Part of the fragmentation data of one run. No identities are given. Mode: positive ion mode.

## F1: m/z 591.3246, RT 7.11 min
m/z=180.1039 height=39
m/z=299.1438 height=8
m/z=301.1586 height=100
m/z=302.1624 height=22
m/z=303.1741 height=20
m/z=365.1415 height=7
m/z=466.2426 height=13
m/z=467.2420 height=5

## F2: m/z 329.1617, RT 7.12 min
m/z=95.0872 height=52
m/z=97.0693 height=59
m/z=105.0341 height=37
m/z=106.0882 height=32
m/z=111.0467 height=34
m/z=121.0644 height=63
m/z=121.1025 height=35
m/z=123.0813 height=100
m/z=137.0609 height=70
m/z=137.0997 height=34
m/z=139.0087 height=31
m/z=163.1102 height=30
m/z=179.1064 height=33
m/z=181.0831 height=42
m/z=183.0647 height=81
m/z=197.0805 height=48
m/z=255.1241 height=77
m/z=327.2554 height=46

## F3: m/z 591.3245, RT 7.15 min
m/z=180.1046 height=35
m/z=181.1072 height=6
m/z=251.1276 height=5
m/z=299.1436 height=5
m/z=301.1589 height=100
m/z=302.1616 height=20
m/z=303.1735 height=20
m/z=304.1774 height=4
m/z=365.1407 height=19
m/z=466.2372 height=11
m/z=467.2437 height=4

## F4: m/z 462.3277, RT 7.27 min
m/z=123.0826 height=8
m/z=151.0778 height=100
m/z=152.0814 height=10
m/z=165.0931 height=8
m/z=175.1145 height=6
m/z=177.0928 height=6
m/z=189.1311 height=5
m/z=191.1091 height=19
m/z=205.1256 height=7
m/z=369.2867 height=4

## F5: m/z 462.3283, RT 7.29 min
m/z=97.0679 height=4
m/z=111.0828 height=5
m/z=121.0643 height=4
m/z=123.0446 height=5
m/z=123.0833 height=13
m/z=123.1202 height=4
m/z=135.0829 height=5
m/z=151.0781 height=100
m/z=152.0819 height=7
m/z=165.0926 height=10
m/z=175.1133 height=4
m/z=191.1093 height=16
m/z=205.1264 height=6
m/z=237.1101 height=6
m/z=312.2591 height=6
m/z=459.3370 height=10

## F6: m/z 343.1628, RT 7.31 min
m/z=105.0355 height=100
m/z=106.0391 height=11
m/z=163.0785 height=70
m/z=183.0681 height=4
m/z=341.2704 height=9

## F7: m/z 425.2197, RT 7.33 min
m/z=107.0875 height=37
m/z=109.1052 height=35
m/z=123.0439 height=100
m/z=123.0813 height=62
m/z=151.0751 height=34
m/z=165.0908 height=40
m/z=181.0867 height=35
m/z=195.1024 height=53
m/z=197.0819 height=40
m/z=221.1164 height=42
m/z=223.0993 height=77
m/z=237.1145 height=99
m/z=255.1209 height=46
m/z=293.1360 height=35
m/z=295.1576 height=36
m/z=337.2072 height=52
m/z=423.2094 height=42
m/z=425.2189 height=52

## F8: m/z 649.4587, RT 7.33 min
m/z=97.0670 height=2
m/z=123.0457 height=4
m/z=169.0891 height=2
m/z=181.0877 height=2
m/z=183.0643 height=2
m/z=195.1049 height=2
m/z=197.0835 height=3
m/z=209.0799 height=2
m/z=211.0967 height=2
m/z=237.1125 height=2
m/z=255.1262 height=2
m/z=309.1365 height=2
m/z=309.1695 height=2
m/z=311.1541 height=2
m/z=365.1412 height=7
m/z=647.3580 height=2
m/z=647.4443 height=3
m/z=649.4600 height=100

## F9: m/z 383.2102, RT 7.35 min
m/z=95.0886 height=2
m/z=109.1040 height=2
m/z=123.0436 height=4
m/z=123.0824 height=4
m/z=137.0595 height=3
m/z=161.1357 height=2
m/z=179.1095 height=3
m/z=181.0874 height=3
m/z=197.0854 height=2
m/z=207.0659 height=5
m/z=225.0774 height=2
m/z=237.1145 height=2
m/z=267.1240 height=7
m/z=271.0856 height=2
m/z=281.1430 height=5
m/z=327.1459 height=19
m/z=328.1492 height=2
m/z=383.2102 height=100

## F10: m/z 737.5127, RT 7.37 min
m/z=123.0445 height=4
m/z=123.0853 height=2
m/z=133.0882 height=2
m/z=181.0871 height=2
m/z=197.0815 height=2
m/z=209.0809 height=3
m/z=237.1157 height=2
m/z=325.1640 height=2
m/z=365.1411 height=2
m/z=377.2719 height=2
m/z=381.1959 height=2
m/z=383.2102 height=25
m/z=384.2115 height=2
m/z=399.2021 height=2
m/z=403.2004 height=2
m/z=735.4275 height=3
m/z=735.9254 height=2
m/z=737.5134 height=100

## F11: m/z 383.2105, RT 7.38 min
m/z=109.1016 height=1
m/z=121.0643 height=1
m/z=123.0834 height=2
m/z=181.0873 height=1
m/z=183.0656 height=1
m/z=207.0663 height=3
m/z=209.0824 height=2
m/z=223.0985 height=1
m/z=225.0773 height=2
m/z=237.1117 height=1
m/z=253.0718 height=1
m/z=267.1255 height=8
m/z=268.1276 height=1
m/z=281.1410 height=8
m/z=327.1467 height=21
m/z=328.1523 height=2
m/z=381.1907 height=1
m/z=383.2106 height=100

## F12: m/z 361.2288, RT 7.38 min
m/z=105.0360 height=7
m/z=111.0099 height=22
m/z=129.0205 height=100
m/z=130.0245 height=4
m/z=139.0047 height=16
m/z=157.0170 height=5
m/z=163.0779 height=8
m/z=185.0838 height=20

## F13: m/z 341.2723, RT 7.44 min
m/z=105.0361 height=21
m/z=109.0679 height=8
m/z=111.0464 height=3
m/z=111.0823 height=3
m/z=121.0656 height=4
m/z=121.1023 height=6
m/z=123.0410 height=4
m/z=139.0766 height=3
m/z=163.0781 height=16
m/z=175.0326 height=3
m/z=183.0687 height=5
m/z=193.0880 height=4
m/z=209.0812 height=17
m/z=211.0979 height=4
m/z=255.1233 height=4
m/z=293.1788 height=4
m/z=339.1826 height=4
m/z=341.2715 height=100

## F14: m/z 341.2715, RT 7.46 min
m/z=79.0531 height=4
m/z=101.0617 height=4
m/z=105.0346 height=23
m/z=109.0667 height=7
m/z=109.1037 height=5
m/z=111.0820 height=5
m/z=121.1083 height=5
m/z=123.0824 height=8
m/z=135.1197 height=4
m/z=137.0970 height=4
m/z=139.0089 height=5
m/z=139.0760 height=4
m/z=163.0784 height=17
m/z=183.0675 height=6
m/z=191.0725 height=4
m/z=209.0839 height=26
m/z=211.1012 height=4
m/z=341.2714 height=100

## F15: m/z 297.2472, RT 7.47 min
m/z=81.0707 height=14
m/z=93.0718 height=16
m/z=95.0874 height=40
m/z=107.0880 height=23
m/z=109.1031 height=17
m/z=119.0866 height=13
m/z=121.1031 height=23
m/z=123.0435 height=17
m/z=123.0828 height=21
m/z=125.0951 height=12
m/z=169.1259 height=38
m/z=169.1625 height=24
m/z=179.0714 height=20
m/z=183.1407 height=100
m/z=184.1470 height=15
m/z=237.1143 height=22
m/z=251.2391 height=18
m/z=295.1222 height=18

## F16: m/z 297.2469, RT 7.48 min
m/z=69.0702 height=5
m/z=79.0563 height=6
m/z=81.0713 height=17
m/z=93.0718 height=11
m/z=95.0876 height=27
m/z=109.1028 height=15
m/z=121.1029 height=13
m/z=123.0808 height=11
m/z=135.1191 height=9
m/z=153.1306 height=7
m/z=163.0763 height=6
m/z=169.1612 height=33
m/z=179.0710 height=6
m/z=183.1403 height=100
m/z=184.1432 height=10
m/z=237.1159 height=10
m/z=251.2406 height=16
m/z=295.1182 height=7

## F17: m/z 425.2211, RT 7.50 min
m/z=109.1032 height=28
m/z=123.0429 height=100
m/z=123.0816 height=40
m/z=157.0186 height=30
m/z=165.0932 height=41
m/z=179.0737 height=33
m/z=179.1096 height=25
m/z=181.0843 height=31
m/z=193.0866 height=36
m/z=195.1022 height=30
m/z=209.0829 height=31
m/z=235.1357 height=27
m/z=237.1130 height=74
m/z=267.1223 height=30
m/z=293.1424 height=35
m/z=295.1571 height=44
m/z=423.2023 height=25
m/z=423.2383 height=26

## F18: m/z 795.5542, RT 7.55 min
m/z=97.0667 height=3
m/z=123.0426 height=4
m/z=137.0612 height=4
m/z=165.0546 height=2
m/z=181.0866 height=3
m/z=195.1043 height=2
m/z=197.0840 height=3
m/z=209.0803 height=3
m/z=211.0975 height=3
m/z=237.1147 height=3
m/z=251.0966 height=2
m/z=251.1289 height=2
m/z=255.1227 height=2
m/z=269.1398 height=2
m/z=323.1524 height=2
m/z=793.4755 height=3
m/z=793.5431 height=4
m/z=795.5560 height=100

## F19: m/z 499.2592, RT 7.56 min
m/z=89.0612 height=6
m/z=121.0625 height=6
m/z=123.0431 height=24
m/z=123.0791 height=6
m/z=137.0587 height=10
m/z=139.0790 height=6
m/z=163.0757 height=8
m/z=181.0852 height=14
m/z=193.0853 height=10
m/z=195.1021 height=9
m/z=197.0818 height=12
m/z=223.0966 height=7
m/z=237.1121 height=7
m/z=251.1295 height=7
m/z=253.1450 height=8
m/z=295.1525 height=6
m/z=311.1550 height=8
m/z=497.3257 height=100

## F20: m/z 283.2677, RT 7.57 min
m/z=69.0716 height=40
m/z=79.0554 height=31
m/z=81.0713 height=37
m/z=83.0872 height=72
m/z=93.0717 height=100
m/z=95.0877 height=73
m/z=97.0668 height=49
m/z=97.1034 height=69
m/z=107.0871 height=88
m/z=109.1032 height=43
m/z=111.0824 height=43
m/z=121.1033 height=79
m/z=125.0977 height=24
m/z=135.1189 height=82
m/z=139.1136 height=31
m/z=149.1348 height=89
m/z=163.1511 height=34
m/z=177.1665 height=25

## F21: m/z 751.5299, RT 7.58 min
m/z=123.0432 height=3
m/z=151.0753 height=1
m/z=193.0853 height=1
m/z=195.1002 height=1
m/z=197.0814 height=2
m/z=209.0810 height=2
m/z=211.0984 height=1
m/z=223.0972 height=1
m/z=237.1118 height=2
m/z=255.1264 height=2
m/z=271.1193 height=1
m/z=307.1603 height=1
m/z=329.1639 height=1
m/z=385.1902 height=2
m/z=403.2007 height=1
m/z=749.4631 height=2
m/z=749.5076 height=2
m/z=751.5287 height=100

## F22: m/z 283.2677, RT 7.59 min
m/z=69.0717 height=37
m/z=79.0561 height=33
m/z=81.0718 height=49
m/z=83.0875 height=58
m/z=93.0718 height=70
m/z=95.0874 height=71
m/z=97.0663 height=54
m/z=97.1030 height=56
m/z=107.0874 height=85
m/z=109.1034 height=49
m/z=111.0825 height=31
m/z=121.1034 height=76
m/z=125.0978 height=21
m/z=135.1189 height=100
m/z=139.1137 height=25
m/z=149.1347 height=58
m/z=163.1510 height=32
m/z=177.1670 height=18

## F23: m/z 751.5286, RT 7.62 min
m/z=123.0442 height=1
m/z=123.0829 height=1
m/z=197.0809 height=1
m/z=209.0813 height=1
m/z=749.5192 height=1
m/z=751.5290 height=100

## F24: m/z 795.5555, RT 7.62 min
m/z=123.0426 height=1
m/z=123.0822 height=1
m/z=137.0588 height=1
m/z=181.0874 height=1
m/z=197.0812 height=1
m/z=223.0990 height=1
m/z=255.1264 height=1
m/z=795.5566 height=100

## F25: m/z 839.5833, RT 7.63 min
m/z=89.0628 height=1
m/z=97.0658 height=1
m/z=123.0444 height=2
m/z=133.0873 height=1
m/z=137.0593 height=1
m/z=177.1159 height=1
m/z=181.0863 height=1
m/z=211.0968 height=1
m/z=237.1146 height=1
m/z=267.1256 height=1
m/z=327.1464 height=1
m/z=385.1857 height=1
m/z=836.6335 height=1
m/z=837.4557 height=1
m/z=837.5582 height=1
m/z=839.5829 height=100

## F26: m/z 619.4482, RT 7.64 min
m/z=123.0430 height=1
m/z=137.0593 height=1
m/z=197.0817 height=1
m/z=331.9600 height=1
m/z=393.9787 height=1
m/z=413.9859 height=1
m/z=415.9778 height=1
m/z=455.9928 height=1
m/z=475.9980 height=1
m/z=477.9963 height=2
m/z=540.0144 height=4
m/z=541.0166 height=1
m/z=558.0267 height=1
m/z=617.4276 height=1
m/z=619.4486 height=100

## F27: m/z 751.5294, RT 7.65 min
m/z=123.0440 height=1
m/z=751.5294 height=100

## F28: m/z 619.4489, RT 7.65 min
m/z=393.9781 height=1
m/z=413.9861 height=1
m/z=455.9990 height=1
m/z=475.9991 height=1
m/z=477.9975 height=1
m/z=540.0162 height=3
m/z=558.0234 height=1
m/z=619.4484 height=100

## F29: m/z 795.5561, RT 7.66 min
m/z=123.0427 height=1
m/z=133.0894 height=1
m/z=137.0589 height=1
m/z=197.0829 height=1
m/z=795.5560 height=100

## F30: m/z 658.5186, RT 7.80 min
m/z=89.0613 height=40
m/z=123.0436 height=51
m/z=133.0881 height=100
m/z=137.0597 height=28
m/z=177.1156 height=57
m/z=179.1086 height=24
m/z=181.0872 height=36
m/z=197.0828 height=43
m/z=209.0823 height=42
m/z=221.1433 height=22
m/z=237.1128 height=25
m/z=255.1233 height=30
m/z=329.1605 height=29
m/z=341.1647 height=23
m/z=355.2885 height=95
m/z=385.1905 height=28
m/z=641.4894 height=30
m/z=658.5163 height=25

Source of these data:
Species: Homo sapiens
Mass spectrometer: maXis
Material: feces (swab extract)
Extract: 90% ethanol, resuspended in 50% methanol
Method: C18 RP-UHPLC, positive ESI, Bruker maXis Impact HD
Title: feeding study
MassIVE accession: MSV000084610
